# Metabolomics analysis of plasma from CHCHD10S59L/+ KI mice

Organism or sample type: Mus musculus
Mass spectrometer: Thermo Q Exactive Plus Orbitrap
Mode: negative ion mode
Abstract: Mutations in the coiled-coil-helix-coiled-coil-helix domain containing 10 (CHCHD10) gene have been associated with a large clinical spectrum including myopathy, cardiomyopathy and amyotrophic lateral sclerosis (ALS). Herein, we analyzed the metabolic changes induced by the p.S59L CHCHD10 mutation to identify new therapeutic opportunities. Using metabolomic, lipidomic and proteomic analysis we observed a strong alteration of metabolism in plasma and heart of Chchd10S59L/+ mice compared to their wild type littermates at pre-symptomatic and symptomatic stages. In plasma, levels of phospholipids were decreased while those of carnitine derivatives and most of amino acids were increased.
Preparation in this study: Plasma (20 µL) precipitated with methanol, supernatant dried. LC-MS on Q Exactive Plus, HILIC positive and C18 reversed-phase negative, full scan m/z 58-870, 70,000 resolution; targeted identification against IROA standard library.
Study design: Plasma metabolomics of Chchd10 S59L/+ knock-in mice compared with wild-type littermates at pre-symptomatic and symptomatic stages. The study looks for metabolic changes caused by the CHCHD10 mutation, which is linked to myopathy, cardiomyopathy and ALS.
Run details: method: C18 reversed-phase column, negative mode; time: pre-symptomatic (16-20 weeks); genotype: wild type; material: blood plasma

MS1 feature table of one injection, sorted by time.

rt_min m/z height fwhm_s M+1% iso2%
9.83 451.207 2.0e5 3 - -
9.83 400.209 1.6e5 3 - -
9.83 295.167 3.8e5 3 19 -
9.83 280.117 1.3e5 3 - -
9.84 117.918 5.9e5 14 - -
9.84 118.926 3.7e5 9 - -
9.84 152.034 1.9e5 4 - -
9.84 109.028 1.4e5 17 - -
9.84 285.146 1.3e5 4 - -
9.85 461.167 1.4e5 4 23 -
9.85 460.213 2.3e5 3 23 -
9.85 333.094 1.6e5 4 - -
9.86 268.156 2.3e5 3 20 -
9.86 331.180 1.3e5 3 - -
9.87 265.106 7.9e5 4 13 -
9.87 427.155 1.4e5 3 31 -
9.87 211.097 7.6e5 4 - -
9.87 167.107 1.5e5 4 - -
9.87 194.045 1.5e5 4 - -
9.87 279.085 1.4e5 3 - -
9.88 359.126 5.8e5 3 17 -
9.88 381.107 1.4e5 3 - -
9.88 372.193 1.3e5 3 - -
9.89 173.118 6.3e5 3 13 -
9.89 253.051 5.3e5 3 17 -
9.90 185.027 7.7e5 7 11 11
9.90 178.050 1.8e5 4 - -
9.91 117.918 5.7e5 3 - -
9.91 308.112 4.1e5 5 - -
9.91 227.129 2.3e5 4 - -
9.92 118.926 3.6e5 3 - -
9.92 134.060 2.0e5 3 - -
9.92 200.129 1.5e5 5 - -
9.92 114.933 6.0e5 5 - -
9.93 297.135 4.0e5 4 18 -
9.94 102.956 6.1e5 5 - -
9.94 117.918 5.2e5 2 - -
9.94 119.034 5.3e5 8 - -
9.94 443.288 2.7e5 13 28 -
9.94 296.148 2.4e5 3 - -
9.95 199.097 3.3e5 5 14 -
9.95 245.140 1.3e5 7 - -
9.95 255.114 1.3e5 3 - -
9.96 299.198 4.6e5 4 19 -
9.96 385.235 6.2e5 9 23 -
9.96 212.129 9.2e5 3 12 -
9.96 185.081 7.4e5 3 10 -
9.96 245.103 4.4e5 4 18 -
9.96 253.070 3.3e5 3 14 -
9.96 215.092 2.5e5 8 - -
9.96 155.071 2.3e5 3 - -
9.97 357.240 3.8e5 4 - -
9.97 341.209 2.8e5 3 15 -
9.97 153.055 1.8e5 3 - -
9.97 280.117 1.4e5 3 - -
9.97 340.138 1.3e5 8 - -
9.98 167.107 1.6e5 4 - -
9.98 397.149 1.4e5 7 - -
9.99 375.167 7.4e5 4 19 -
9.99 257.140 3.8e5 6 - -
9.99 118.926 3.5e5 1 - -
9.99 117.918 5.4e5 3 - -
10.01 153.018 5.2e5 3 - -
10.01 258.171 1.7e5 3 - -
10.01 117.918 5.5e5 1 - -
10.01 395.256 3.6e5 4 28 -
10.01 355.224 2.8e5 4 23 -
10.01 273.171 1.6e5 4 - -
10.02 333.183 3.7e5 3 20 -
10.02 118.926 3.6e5 2 - -
10.02 293.101 1.3e5 3 - -
10.03 225.113 8.1e5 4 - -
10.04 247.155 1.7e5 3 - -
10.05 231.124 3.9e5 5 18 -
10.05 360.240 2.8e5 4 25 -
10.05 117.918 5.9e5 3 - -
10.06 113.023 2.8e5 42 - -
10.06 350.120 3.2e5 4 - -
10.06 193.035 1.5e5 4 - -
10.06 344.103 1.3e5 4 - -
10.06 178.050 2.2e5 4 - -
10.06 134.060 1.7e5 3 - -
10.06 236.127 1.7e5 3 - -
10.07 475.183 2.3e5 4 29 -
10.07 373.187 1.9e5 4 19 -
10.08 169.086 1.6e5 4 - -
10.08 117.918 5.2e5 1 - -
10.09 227.090 3.5e5 4 10 -
10.09 335.024 1.3e5 6 - -
10.09 275.151 5.7e5 5 - -
10.09 325.177 1.6e5 4 - -
10.10 417.261 1.5e5 15 - -
10.10 245.103 5.0e5 4 12 -
10.10 218.982 1.4e5 46 - -
10.11 118.926 3.5e5 3 - -
10.11 153.018 2.9e5 6 - -
10.11 345.196 2.7e5 3 23 36
10.11 193.951 1.3e5 36 - -
10.12 285.135 7.8e5 4 17 -
10.12 441.171 3.1e5 3 33 -
10.12 321.149 1.3e5 4 - -
10.12 307.117 1.5e5 4 - -
10.13 270.172 3.6e5 4 17 -
10.13 146.938 2.8e5 26 - -
10.13 257.140 5.1e5 4 15 -
10.13 259.119 3.3e5 4 18 -
10.14 146.960 5.8e5 40 - -
10.14 229.108 1.7e5 3 - -
10.14 259.155 1.6e5 4 - -
10.14 462.229 1.3e5 7 - -
10.14 286.167 1.4e5 5 - -
10.15 623.419 1.5e5 3 45 -
10.15 219.951 1.4e5 50 - -
10.15 118.926 3.6e5 1 - -
10.16 357.240 1.4e5 6 - -
10.17 428.227 2.2e5 4 - -
10.17 357.204 1.4e5 8 23 -
10.18 118.926 3.6e5 2 - -
10.18 311.151 1.9e5 4 - -
10.19 117.918 6.6e5 2 - -
10.19 100.925 2.1e5 39 - -
10.19 347.128 1.9e5 4 - -
10.19 221.058 2.5e5 4 - -
10.20 241.108 6.0e5 4 15 -
10.20 185.081 1.7e5 7 - -
10.20 316.213 1.5e5 8 - -
10.21 325.214 9.3e5 3 22 -
10.21 291.122 6.0e5 4 17 -
10.21 393.202 1.3e5 3 37 -
10.21 117.918 6.1e5 3 - -
10.21 359.110 1.4e5 4 24 -
10.21 349.177 1.3e5 3 - -
10.22 103.919 3.6e5 51 - -
10.22 245.140 5.7e5 3 17 -
10.22 118.926 3.5e5 2 - -
10.22 267.122 1.3e5 3 - -
10.23 259.155 2.5e5 4 17 -
10.23 171.102 9.2e5 3 11 -
10.23 239.090 2.2e5 3 - -
10.24 119.034 5.6e5 15 - -
10.24 167.032 2.6e5 103 - -
10.25 153.019 2.3e5 6 - -
10.25 285.135 6.2e5 4 17 -
10.25 227.129 4.7e5 4 12 -
10.26 307.117 1.5e5 3 - -
10.26 117.918 6.9e5 2 - -
10.27 295.117 2.9e5 4 23 -
10.27 329.161 1.5e5 9 - -
10.27 269.046 1.9e5 4 - -
10.28 117.918 6.9e5 3 - -
10.28 309.219 4.7e5 4 21 -
10.28 168.989 1.5e5 20 - -
10.28 284.104 1.5e5 3 - -
10.28 363.014 1.3e5 3 - -
10.29 345.196 8.9e5 4 21 31
10.29 441.170 8.0e5 8 31 6
10.29 359.071 5.9e5 4 - -
10.29 353.054 4.9e5 4 12 -
10.29 256.156 3.3e5 50 - -
10.29 362.120 3.0e5 4 - -
10.29 423.212 2.6e5 3 23 -
10.29 239.069 1.8e5 4 - -
10.29 281.054 1.7e5 4 - -
10.29 248.127 1.5e5 3 - -
10.29 183.102 7.0e5 4 10 -
10.29 372.214 2.3e5 4 - -
10.29 425.217 2.0e5 3 26 -
10.29 346.036 1.5e5 4 - -
10.29 326.071 1.4e5 3 - -
10.29 285.066 7.1e5 4 12 -
10.29 139.112 4.9e5 4 12 -
10.29 323.021 2.5e5 3 - -
10.29 199.097 1.8e5 4 - -
10.29 332.057 1.8e5 2 - -
10.30 427.058 2.3e5 4 21 -
10.30 447.199 1.8e5 3 - -
10.30 134.864 1.7e5 59 - -
10.30 356.104 1.3e5 3 - -
10.30 299.112 1.7e5 8 - -
10.30 258.171 1.6e5 5 - -
10.31 421.041 2.2e5 4 - -
10.31 413.266 1.9e5 3 21 -
10.32 321.183 1.4e5 3 27 -
10.32 371.256 8.3e5 3 - -
10.32 113.023 2.7e5 108 - -
10.33 232.127 1.4e5 7 - -
10.33 439.243 1.3e5 3 - -
10.33 99.008 1.2e5 54 - -
10.33 117.918 6.2e5 1 - -
10.33 372.259 2.1e5 3 - -
10.34 173.118 8.4e5 3 12 -
10.34 359.109 1.6e5 4 - -
10.35 291.122 6.1e5 4 18 -
10.35 253.145 2.8e5 3 17 -
10.35 334.012 2.6e5 7 - -
10.35 389.182 2.3e5 8 - -
10.36 118.926 4.0e5 8 - -
10.36 271.156 2.5e5 7 23 -
10.36 440.277 2.0e5 3 27 -
10.37 371.901 1.5e5 17 - -
